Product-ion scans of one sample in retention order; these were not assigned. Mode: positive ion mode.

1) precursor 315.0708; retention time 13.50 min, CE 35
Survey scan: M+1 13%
153.044 <100>,
171.002 <21>,
297.040 <20>,
127.062 <5>,
154.038 <4>,
145.017 <4>,
279.122 <4>

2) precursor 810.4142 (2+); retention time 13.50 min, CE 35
736.560 <100>,
680.063 <49>,
737.507 <23>,
801.820 <23>,
1164.400 <20>,
681.031 <11>,
788.470 <11>,
1165.429 <11>,
722.617 <11>,
787.802 <10>,
1065.390 <9>,
666.563 <8>,
1221.454 <8>,
802.549 <6>,
665.807 <6>,
1166.525 <5>,
793.412 <5>,
1066.497 <5>,
1222.546 <5>,
728.057 <4>,
994.392 <4>,
308.272 <3>

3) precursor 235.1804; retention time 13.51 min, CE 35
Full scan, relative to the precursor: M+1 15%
86.064 <100>,
87.087 <59>,
166.164 <39>,
151.060 <6>,
218.157 <3>

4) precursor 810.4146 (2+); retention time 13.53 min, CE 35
736.605 <100>,
801.928 <33>,
680.585 <31>,
679.792 <28>,
737.539 <23>,
788.071 <18>,
1164.414 <18>,
722.570 <13>,
1165.505 <13>,
666.056 <12>,
1221.431 <8>,
1065.411 <7>,
793.607 <6>,
1222.552 <5>,
994.382 <5>,
1166.477 <5>,
1066.422 <4>,
728.000 <3>,
788.959 <3>,
666.998 <3>,
723.506 <3>

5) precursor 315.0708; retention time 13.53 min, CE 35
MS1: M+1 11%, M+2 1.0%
152.997 <100>,
170.961 <21>,
297.053 <19>,
127.078 <5>,
278.982 <4>,
144.984 <3>

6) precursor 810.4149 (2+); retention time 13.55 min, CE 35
736.357 <100>,
737.060 <96>,
679.785 <45>,
680.423 <40>,
1164.430 <37>,
788.053 <33>,
722.669 <23>,
801.887 <23>,
666.112 <22>,
1165.524 <20>,
681.054 <16>,
1221.468 <15>,
1065.361 <12>,
793.236 <11>,
1222.533 <9>,
1066.473 <8>,
1166.550 <7>,
728.171 <7>,
994.415 <7>,
738.011 <6>,
667.060 <5>,
794.028 <5>,
723.548 <5>,
456.243 <4>,
308.253 <4>,
789.085 <4>,
1223.532 <4>,
995.421 <4>,
671.574 <3>,
439.185 <3>

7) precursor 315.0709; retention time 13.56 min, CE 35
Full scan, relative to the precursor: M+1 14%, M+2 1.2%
152.988 <100>,
171.087 <22>,
297.118 <20>,
127.137 <5>,
279.028 <4>,
145.021 <3>,
154.040 <3>

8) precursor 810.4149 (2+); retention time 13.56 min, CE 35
736.636 <100>,
680.086 <51>,
802.100 <30>,
737.599 <20>,
1164.510 <18>,
1165.476 <14>,
788.559 <12>,
666.200 <11>,
787.909 <11>,
722.662 <11>,
1065.392 <10>,
1221.592 <9>,
681.058 <8>,
801.449 <6>,
1222.545 <6>,
994.372 <6>,
1166.489 <6>,
793.118 <5>,
1066.452 <4>,
308.172 <3>,
723.483 <3>

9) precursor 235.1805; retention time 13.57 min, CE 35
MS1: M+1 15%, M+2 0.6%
86.072 <100>,
87.054 <57>,
166.149 <35>,
151.019 <4>

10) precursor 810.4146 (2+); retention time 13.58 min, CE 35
736.360 <100>,
737.064 <94>,
680.058 <85>,
1164.474 <36>,
666.120 <27>,
788.622 <18>,
1165.485 <18>,
802.164 <18>,
723.086 <16>,
787.796 <16>,
681.072 <15>,
722.368 <15>,
1221.492 <13>,
801.493 <13>,
793.119 <12>,
1065.458 <11>,
1222.528 <10>,
1066.464 <9>,
794.083 <8>,
738.008 <7>,
994.363 <7>,
1166.469 <7>,
727.781 <6>,
667.053 <5>,
1223.474 <4>,
728.638 <4>,
308.265 <4>,
555.291 <4>,
995.428 <4>,
538.273 <4>,
682.571 <3>

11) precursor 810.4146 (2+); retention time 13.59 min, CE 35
736.606 <100>,
680.498 <29>,
679.789 <25>,
801.844 <25>,
1164.408 <18>,
737.598 <15>,
788.082 <13>,
722.655 <12>,
1165.469 <9>,
666.076 <9>,
1065.409 <8>,
802.646 <7>,
1221.459 <6>,
994.464 <6>,
1222.512 <5>,
793.651 <5>,
1066.425 <4>,
789.045 <4>,
1166.436 <3>,
681.439 <3>

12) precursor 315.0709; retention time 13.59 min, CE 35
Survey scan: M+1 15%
153.031 <100>,
297.075 <22>,
170.989 <20>,
127.104 <5>,
279.008 <4>,
154.140 <3>

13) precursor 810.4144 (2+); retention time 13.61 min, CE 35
736.381 <100>,
737.126 <97>,
680.463 <48>,
679.820 <44>,
1164.447 <32>,
788.014 <24>,
801.690 <24>,
722.591 <21>,
1165.522 <20>,
1065.417 <18>,
665.982 <16>,
1221.512 <14>,
1222.543 <11>,
793.135 <10>,
666.685 <8>,
1066.453 <7>,
789.117 <7>,
1166.514 <7>,
994.380 <6>,
681.389 <6>,
723.586 <6>,
794.045 <6>,
728.210 <5>,
802.554 <5>,
995.428 <4>,
308.316 <4>,
538.264 <4>,
456.211 <4>

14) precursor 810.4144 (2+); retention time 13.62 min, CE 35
736.351 <100>,
680.044 <73>,
736.960 <64>,
801.835 <42>,
737.563 <30>,
1164.441 <27>,
722.597 <19>,
1165.519 <18>,
681.008 <18>,
788.533 <16>,
666.577 <13>,
1065.415 <12>,
1221.562 <12>,
787.808 <12>,
793.321 <10>,
802.657 <9>,
665.766 <9>,
994.449 <9>,
1222.536 <8>,
1166.567 <7>,
723.622 <7>,
1066.520 <6>,
308.190 <5>,
727.586 <5>,
794.184 <5>,
1223.582 <4>,
439.129 <4>,
456.222 <3>,
538.287 <3>,
728.598 <3>,
995.482 <3>

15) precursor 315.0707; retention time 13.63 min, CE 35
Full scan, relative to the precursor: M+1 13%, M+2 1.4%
153.039 <100>,
297.039 <20>,
171.032 <19>,
127.024 <5>,
278.917 <4>

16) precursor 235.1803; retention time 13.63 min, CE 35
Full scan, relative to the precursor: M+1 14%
86.064 <100>,
87.099 <57>,
166.131 <33>,
151.145 <4>

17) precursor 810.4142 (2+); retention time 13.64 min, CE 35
736.591 <100>,
679.901 <33>,
680.529 <26>,
1164.440 <17>,
737.605 <16>,
801.841 <12>,
1165.489 <12>,
722.525 <10>,
788.501 <9>,
1065.416 <9>,
665.850 <8>,
1221.597 <8>,
666.547 <7>,
787.810 <7>,
793.721 <6>,
1066.476 <5>,
1166.487 <5>,
1222.548 <4>,
723.350 <4>,
994.449 <4>,
792.895 <4>,
681.479 <4>,
727.615 <3>

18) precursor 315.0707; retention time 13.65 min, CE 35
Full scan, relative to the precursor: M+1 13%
153.035 <100>,
297.028 <20>,
171.114 <18>,
127.072 <5>,
154.088 <4>,
279.097 <3>

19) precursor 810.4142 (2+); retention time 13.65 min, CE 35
736.555 <100>,
679.836 <30>,
680.564 <26>,
801.806 <24>,
737.569 <23>,
1164.414 <18>,
788.144 <14>,
666.068 <13>,
722.631 <12>,
1165.565 <12>,
1221.524 <8>,
1065.427 <7>,
1066.450 <5>,
1222.538 <5>,
802.483 <5>,
728.154 <5>,
994.388 <5>,
793.187 <4>,
723.500 <4>,
1166.556 <4>,
789.001 <3>,
681.409 <3>,
794.110 <3>

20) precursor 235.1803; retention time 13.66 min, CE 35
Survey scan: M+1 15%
86.060 <100>,
87.088 <54>,
166.079 <37>,
151.018 <4>

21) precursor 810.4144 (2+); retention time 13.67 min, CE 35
737.033 <100>,
736.297 <95>,
680.519 <57>,
679.783 <45>,
1164.485 <34>,
801.807 <27>,
722.513 <20>,
787.817 <19>,
1165.545 <19>,
1221.594 <17>,
788.575 <16>,
666.568 <14>,
1065.488 <12>,
665.835 <12>,
793.174 <10>,
1222.561 <10>,
1066.408 <9>,
728.039 <9>,
681.453 <8>,
737.995 <8>,
723.399 <8>,
1166.466 <7>,
794.063 <6>,
994.397 <6>,
1358.488 <4>,
308.222 <4>,
995.470 <4>,
1223.558 <4>,
1067.600 <4>,
421.214 <3>,
439.310 <3>,
671.438 <3>,
538.237 <3>

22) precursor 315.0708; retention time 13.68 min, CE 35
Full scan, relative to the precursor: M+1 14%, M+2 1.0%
153.031 <100>,
297.041 <22>,
170.985 <17>,
126.996 <6>,
97.030 <3>,
279.121 <3>,
154.053 <3>

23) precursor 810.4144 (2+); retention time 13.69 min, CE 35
736.556 <100>,
679.814 <26>,
680.419 <25>,
802.075 <25>,
737.515 <24>,
1164.498 <22>,
722.596 <14>,
788.561 <12>,
1165.509 <10>,
681.122 <10>,
787.784 <10>,
666.573 <9>,
1065.374 <7>,
1221.514 <7>,
665.848 <6>,
801.387 <6>,
1222.481 <5>,
1066.402 <5>,
793.228 <5>,
1166.501 <4>,
994.383 <4>,
723.573 <3>

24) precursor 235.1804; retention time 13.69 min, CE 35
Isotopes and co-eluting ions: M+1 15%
86.067 <100>,
87.052 <58>,
166.096 <31>,
151.075 <4>

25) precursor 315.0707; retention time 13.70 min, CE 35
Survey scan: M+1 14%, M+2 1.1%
153.040 <100>,
297.016 <23>,
171.012 <15>,
127.024 <7>,
279.015 <4>,
154.071 <3>

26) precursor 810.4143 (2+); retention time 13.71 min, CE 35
736.370 <100>,
737.197 <93>,
680.046 <78>,
1164.427 <32>,
801.826 <22>,
1165.570 <19>,
681.096 <18>,
787.832 <14>,
1065.411 <14>,
722.372 <13>,
666.488 <13>,
1221.434 <12>,
723.088 <12>,
788.488 <11>,
665.859 <11>,
793.170 <10>,
1222.536 <8>,
794.014 <8>,
1066.441 <7>,
994.452 <6>,
727.646 <6>,
308.193 <5>,
1166.579 <4>,
789.223 <4>,
456.250 <4>,
538.264 <3>,
802.506 <3>

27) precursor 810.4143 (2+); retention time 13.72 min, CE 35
737.145 <100>,
736.381 <94>,
679.892 <46>,
801.896 <45>,
680.693 <41>,
1164.478 <32>,
788.127 <26>,
1165.490 <19>,
723.114 <12>,
665.904 <12>,
1065.444 <11>,
666.563 <11>,
1221.537 <11>,
722.364 <11>,
1222.599 <9>,
1066.468 <7>,
1166.413 <7>,
793.230 <6>,
994.349 <6>,
789.216 <5>,
727.641 <5>,
794.075 <5>,
456.234 <4>,
439.150 <4>,
728.577 <4>,
995.412 <3>,
308.233 <3>

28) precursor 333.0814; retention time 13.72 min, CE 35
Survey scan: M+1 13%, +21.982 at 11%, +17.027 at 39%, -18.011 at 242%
314.976 <100>,
171.156 <6>

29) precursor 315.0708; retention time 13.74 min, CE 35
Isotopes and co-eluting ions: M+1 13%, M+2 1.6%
153.046 <100>,
297.008 <21>,
171.004 <14>,
126.993 <6>,
278.943 <4>,
154.117 <3>

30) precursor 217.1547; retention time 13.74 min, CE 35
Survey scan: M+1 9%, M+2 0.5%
72.073 <100>,
171.118 <21>,
199.048 <17>,
118.146 <12>,
198.205 <4>,
117.044 <4>,
116.080 <3>

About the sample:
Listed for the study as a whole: Jatropha curcas, blank sample
Acquired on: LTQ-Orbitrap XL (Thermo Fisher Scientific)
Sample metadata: isolate: KDRI2022_SE15_JC0002; dev stage: stage 2; organism: Jatropha curcas; tissue: fruit
Study: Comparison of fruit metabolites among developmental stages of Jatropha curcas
